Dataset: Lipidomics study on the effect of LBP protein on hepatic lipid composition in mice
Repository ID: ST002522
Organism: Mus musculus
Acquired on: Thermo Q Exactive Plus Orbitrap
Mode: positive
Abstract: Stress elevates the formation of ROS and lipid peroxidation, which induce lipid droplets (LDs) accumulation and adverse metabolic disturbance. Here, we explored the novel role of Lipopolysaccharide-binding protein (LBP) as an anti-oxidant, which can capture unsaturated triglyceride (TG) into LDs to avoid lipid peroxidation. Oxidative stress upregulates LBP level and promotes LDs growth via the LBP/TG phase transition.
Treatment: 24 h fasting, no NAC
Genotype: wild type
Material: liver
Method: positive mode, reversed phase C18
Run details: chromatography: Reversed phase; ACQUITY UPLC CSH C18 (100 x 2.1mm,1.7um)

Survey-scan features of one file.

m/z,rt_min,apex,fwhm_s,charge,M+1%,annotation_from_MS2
662.5709,11.25,2.2e8,5,1,46,DG 38:4; C41H72O5 [M+NH4]+
686.5709,11.27,1.4e8,6,1,47,DG 40:6; C43H72O5 [M+NH4]+
848.6513,11.27,2.5e7,7,1,63,
772.5838,11.30,3.4e7,13,1,50,C43H83NO8P+
799.6670,11.32,2.8e8,5,1,51,SM 41:2;O2; C46H91N2O6P [M+H]+
831.6931,11.32,2.2e7,5,1,45,C47H96N2O7P+
773.6516,11.39,2.8e8,6,1,49,C44H90N2O6P+
667.5263,11.39,2.7e7,7,1,46,
804.5888,11.43,5.7e7,5,1,51,C47H83NO7P+
802.6306,11.43,2.6e7,10,1,51,PC 37:1; C45H88NO8P [M+H]+
780.5887,11.44,6.0e7,6,1,49,C45H83NO7P+
596.5970,11.48,1.3e8,7,1,42,
748.6207,11.48,3.2e7,8,1,45,C42H86NO7P [M+H]+
686.5711,11.59,2.9e8,6,1,48,DG 40:6; C43H72O5 [M+NH4]+
712.5867,11.59,5.5e7,6,1,49,DG 42:7; C45H74O5 [M+NH4]+
691.5260,11.59,5.2e7,6,1,46,
714.6014,11.59,2.6e7,6,1,44,
824.6512,11.61,3.3e7,8,1,49,C48H90NO7P [M+H]+
624.5556,11.62,5.4e7,6,1,43,DG 35:2; C38H70O5 [M+NH4]+
758.2204,11.66,1.1e8,6,1,73,
580.5653,11.66,2.3e7,6,1,37,Cer 37:1;O2; C37H73NO3 [M+H]+
688.5862,11.68,2.2e8,6,1,49,
650.5712,11.68,5.8e7,7,1,44,DG 37:3; C40H72O5 [M+NH4]+
693.5415,11.68,4.2e7,6,1,48,
603.4612,11.76,4.4e7,6,1,40,
780.5888,11.78,5.7e7,6,1,51,C45H83NO7P+
835.6641,11.83,5.4e7,7,1,53,C47H93N2NaO6P+
816.6452,11.83,3.7e7,8,1,56,PC 38:1; C46H90NO8P [M+H]+
790.6310,11.83,3.0e7,6,1,48,C44H89NO8P+
972.7326,11.83,2.5e7,6,1,58,C54H101NO13 [M+H]+
813.6827,11.85,2.5e9,7,1,53,C47H93N2O6P [M+H]+
1626.3585,11.85,4.8e7,6,1,104,
203.4175,11.85,3.0e7,6,2,15,
1600.3422,11.91,1.9e7,6,1,111,
787.6666,11.93,2.1e9,7,1,50,
662.5704,11.93,5.0e8,7,1,44,DG 38:4; C41H72O5 [M+NH4]+
1574.3250,11.93,2.0e7,6,1,101,
688.5855,11.95,2.7e7,7,1,49,
341.3038,11.95,2.5e7,7,1,23,C21H41O3+
645.5442,11.95,2.4e7,6,1,35,
612.5548,11.97,2.2e8,6,1,40,DG 34:1; C37H70O5 [M+NH4]+
617.5109,11.97,2.4e7,10,1,43,
577.5171,11.97,2.1e7,6,1,43,C37H69O4+
809.6488,12.01,3.0e7,14,1,52,
638.5710,12.04,1.0e9,7,1,43,DG 36:2; C39H72O5 [M+NH4]+
643.5256,12.04,1.2e8,14,1,41,
339.2884,12.04,1.2e8,6,1,22,C21H39O3+
603.5338,12.04,6.8e7,5,1,42,C39H71O4+
621.5449,12.04,2.4e7,5,1,42,
664.5863,12.17,4.0e8,6,1,47,DG 38:3; C41H74O5 [M+NH4]+
620.5967,12.17,1.1e8,5,1,44,
669.5414,12.17,5.2e7,8,1,48,
602.5863,12.17,4.6e7,5,1,46,
337.2727,12.19,3.2e7,7,1,22,C21H37O3+
341.3040,12.19,2.7e7,5,1,22,C21H41O3+
774.5991,12.21,3.4e7,6,1,49,PE 38:1; C43H84NO8P [M+H]+
594.5809,12.23,1.8e8,6,1,42,
576.5700,12.23,8.2e7,6,1,40,
616.5635,12.23,2.6e7,6,1,43,
463.4472,12.25,2.0e7,6,1,28,
810.6802,12.26,8.4e7,5,1,53,HexCer 42:2;O2; C48H91NO8 [M+H]+
815.6971,12.28,5.9e7,5,1,53,
668.5942,12.29,4.2e7,7,1,45,C42H79NNaO3+
646.6122,12.32,3.6e8,6,1,47,Cer 42:3;O2; C42H79NO3 [M+H]+
628.6017,12.32,1.3e8,6,1,48,C42H78NO2+
784.6643,12.32,9.8e7,6,1,52,HexCer 40:1;O2; C46H89NO8 [M+H]+
802.6857,12.32,7.7e7,7,-,-,
789.6817,12.36,4.7e7,7,1,51,C45H93N2O6P [M+H]+
620.5966,12.38,1.1e8,6,1,44,
602.5859,12.38,4.3e7,6,1,41,C40H76NO2+
642.5793,12.38,1.9e7,6,1,39,
827.6980,12.41,3.8e7,7,1,52,
269.2257,12.43,4.4e7,7,1,21,
833.7080,12.46,2.0e7,8,1,50,
801.6829,12.50,1.1e9,8,1,51,
823.6642,12.52,5.4e7,10,1,50,
832.2385,12.60,3.8e7,5,1,79,
269.2257,12.62,1.3e8,6,1,22,
634.6126,12.73,1.0e8,6,1,47,Cer 41:2;O2; C41H79NO3 [M+H]+
616.6020,12.73,3.7e7,6,1,44,C41H78NO2+
656.5946,12.73,2.2e7,6,1,44,C41H79NNaO3+
624.6282,12.77,5.6e7,5,1,44,
608.5969,12.80,6.6e7,6,1,44,Cer 39:1;O2; C39H77NO3 [M+H]+
590.5861,12.80,2.8e7,6,1,45,C39H76NO2+
798.6806,12.86,4.6e7,6,1,54,HexCer 41:1;O2; C47H91NO8 [M+H]+
803.6986,12.88,2.8e7,6,1,48,C46H95N2O6P [M+H]+
647.4582,12.90,5.4e8,5,1,46,
634.6129,12.92,8.1e7,6,1,45,C41H79NO3 [M+H]+
616.6024,12.92,2.7e7,6,1,47,C41H78NO2+
656.5942,12.92,2.1e7,5,1,37,C41H79NNaO3+
619.5267,12.94,4.9e7,5,1,41,
974.7490,12.94,3.8e7,5,1,57,Hex2Cer 42:1;O2; C54H103NO13 [M+H]+
614.5716,12.96,2.4e7,5,1,38,DG 34:0; C37H72O5 [M+NH4]+
837.6798,13.00,5.9e7,12,1,53,
815.6985,13.02,2.1e9,7,1,52,C47H96N2O6P+
1630.3899,13.02,3.1e7,6,1,110,
203.9214,13.02,2.3e7,7,2,13,
744.5911,13.04,2.3e8,7,1,53,
727.5651,13.04,8.3e7,7,1,57,
666.6025,13.06,4.9e7,6,1,43,DG 38:2; C41H76O5 [M+NH4]+
640.5868,13.06,3.9e7,7,1,47,DG 36:1; C39H74O5 [M+NH4]+
1296.2484,13.23,9.4e7,6,1,89,C84H163N2O6+
670.6100,13.23,5.1e7,7,1,46,
749.7481,13.23,4.7e7,7,1,50,
1318.2303,13.23,4.3e7,6,1,89,
648.6284,13.24,1.3e9,7,1,47,Cer 42:2;O2; C42H81NO3 [M+H]+
630.6177,13.24,5.4e8,6,1,46,
735.7328,13.24,2.8e7,6,1,51,
1270.2329,13.28,3.1e7,6,1,96,
622.6125,13.30,9.6e8,6,1,44,Cer 40:1;O2; C40H79NO3 [M+H]+
604.6018,13.30,3.9e8,6,1,45,
723.7329,13.30,2.8e7,7,1,51,
1244.2177,13.32,4.7e7,6,1,84,C80H159N2O6+
644.5949,13.32,3.1e7,8,1,39,C40H79NNaO3+
1266.1993,13.32,2.5e7,5,1,84,
709.7173,13.32,1.8e7,7,1,43,
812.6960,13.36,9.0e7,6,1,50,HexCer 42:1;O2; C48H93NO8 [M+H]+
829.7139,13.36,3.8e7,7,1,54,
817.7130,13.40,2.7e7,6,1,48,
829.7143,13.53,6.4e7,7,1,53,
269.2258,13.57,1.8e9,8,1,22,
213.1634,13.57,1.9e7,8,1,16,C16H21+
650.6442,13.63,2.4e7,6,1,45,
760.6438,13.63,1.9e7,6,1,42,TG 44:4; C47H82O6 [M+NH4]+
658.6104,13.65,2.0e7,8,1,42,
624.6285,13.67,2.3e7,6,1,42,Cer 40:0;O2; C40H81NO3 [M+H]+
662.6440,13.74,2.1e7,6,1,50,Cer 43:2;O2; C43H83NO3 [M+H]+
636.6283,13.82,5.1e8,5,1,46,Cer 41:1;O2; C41H81NO3 [M+H]+
618.6176,13.82,2.3e8,6,1,44,
658.6099,13.82,3.8e7,8,1,44,
737.7482,13.82,2.1e7,6,1,54,
1294.2301,13.82,2.0e7,5,1,88,
904.7582,13.87,1.8e7,19,1,59,C55H102NO8+
647.5579,14.00,3.6e7,7,1,44,
269.2258,14.13,4.7e7,7,1,21,
650.6438,14.15,7.7e7,6,1,47,Cer 42:1;O2; C42H83NO3 [M+H]+
632.6331,14.15,3.3e7,6,1,47,
912.7632,14.24,3.1e7,7,1,64,
940.7937,14.24,2.1e7,7,1,62,
1300.2796,14.31,5.2e7,6,1,94,C84H167N2O6+
1322.2613,14.31,3.5e7,6,1,96,
650.6439,14.33,1.0e9,6,1,46,Cer 42:1;O2; C42H83NO3 [M+H]+
632.6332,14.33,4.8e8,6,1,47,C42H82NO2+
672.6255,14.33,4.1e7,9,1,46,
751.7638,14.33,3.2e7,8,1,46,
812.6508,14.33,2.1e7,6,1,66,
737.7483,14.33,2.0e7,8,1,54,C47H97N2O3+
788.6752,14.52,3.5e7,11,1,50,TG 46:4; C49H86O6 [M+NH4]+
812.6533,14.53,1.9e9,6,1,60,
795.6272,14.53,6.6e8,6,1,58,
817.6074,14.53,1.1e8,6,1,59,
855.6826,14.53,2.7e7,6,1,64,
203.1603,14.53,2.2e7,6,2,17,
840.6841,14.54,1.4e8,7,1,62,
940.7366,14.62,6.6e7,6,1,65,TG 58:12; C61H94O6 [M+NH4]+
664.6595,14.62,2.6e7,6,1,44,Cer 43:1;O2; C43H85NO3 [M+H]+
652.6595,14.64,2.2e7,6,1,53,Cer 42:0;O2; C42H85NO3 [M+H]+
269.2257,14.66,3.9e8,6,1,22,
990.7532,14.66,2.0e7,6,1,74,
814.6911,14.68,8.4e7,12,1,63,
914.7210,14.68,2.2e7,7,1,64,C59H92O6 [M+NH4]+
762.6593,14.72,2.2e7,7,1,47,TG 44:3; C47H84O6 [M+NH4]+
864.7058,14.76,5.1e7,15,1,61,
664.6595,14.78,4.6e7,6,1,46,Cer 43:1;O2; C43H85NO3 [M+H]+
838.6904,14.78,1.9e7,11,1,55,TG 50:7; C53H88O6 [M+NH4]+
646.6491,14.78,1.9e7,6,1,45,Cer 43:1;O2; C43H85NO3 [M+H-H2O]+
966.7524,14.88,1.4e8,6,1,68,C61H101NNaO6+
888.7628,14.88,3.8e7,9,1,61,C55H102NO7+
994.7835,14.88,1.9e7,6,1,66,
914.7783,14.90,7.8e7,6,1,64,
1016.7689,14.90,3.1e7,5,1,70,C65H103NNaO6+
942.8084,14.90,2.4e7,7,1,63,
840.7053,14.92,1.3e8,13,1,57,TG 50:6; C53H90O6 [M+NH4]+
910.7467,14.92,4.4e7,6,1,64,C55H101NNaO7+
866.7207,14.96,2.6e8,10,1,61,TG 52:7; C55H92O6 [M+NH4]+
890.7216,14.96,6.1e7,11,1,63,
916.7363,14.98,3.2e8,6,1,66,
1440.9869,14.98,5.5e7,7,1,84,
573.4862,14.98,2.0e7,7,1,41,
864.7055,15.02,4.8e7,5,1,62,
942.7519,15.06,4.9e8,11,1,67,TG 58:11; C61H96O6 [M+NH4]+
1467.0020,15.06,2.5e8,13,1,92,
599.5023,15.06,1.8e8,11,1,41,
1449.9763,15.06,7.2e7,12,1,93,
892.7368,15.12,5.8e8,6,1,63,TG 54:8; C57H94O6 [M+NH4]+
992.7682,15.12,3.9e8,6,1,73,TG 62:14; C65H98O6 [M+NH4]+
1020.7992,15.12,2.1e7,7,1,78,
764.6748,15.14,6.2e7,7,1,53,
866.7212,15.16,2.3e8,7,1,61,TG 52:7; C55H92O6 [M+NH4]+
970.7821,15.16,4.0e7,12,1,66,
1493.0177,15.20,2.8e7,11,1,90,
917.7405,15.22,4.1e7,7,-,-,
816.7056,15.24,3.9e8,7,1,56,
880.7372,15.24,1.9e7,8,1,68,TG 53:7; C56H94O6 [M+NH4]+
790.6902,15.26,1.1e8,7,1,54,TG 46:3; C49H88O6 [M+NH4]+
890.7218,15.26,3.8e7,5,1,59,
845.7384,15.26,2.0e7,9,1,36,
930.7524,15.27,1.8e7,6,1,63,TG 57:10; C60H96O6 [M+NH4]+
918.7523,15.33,1.3e9,7,1,66,
1002.8467,15.33,2.4e7,7,1,71,
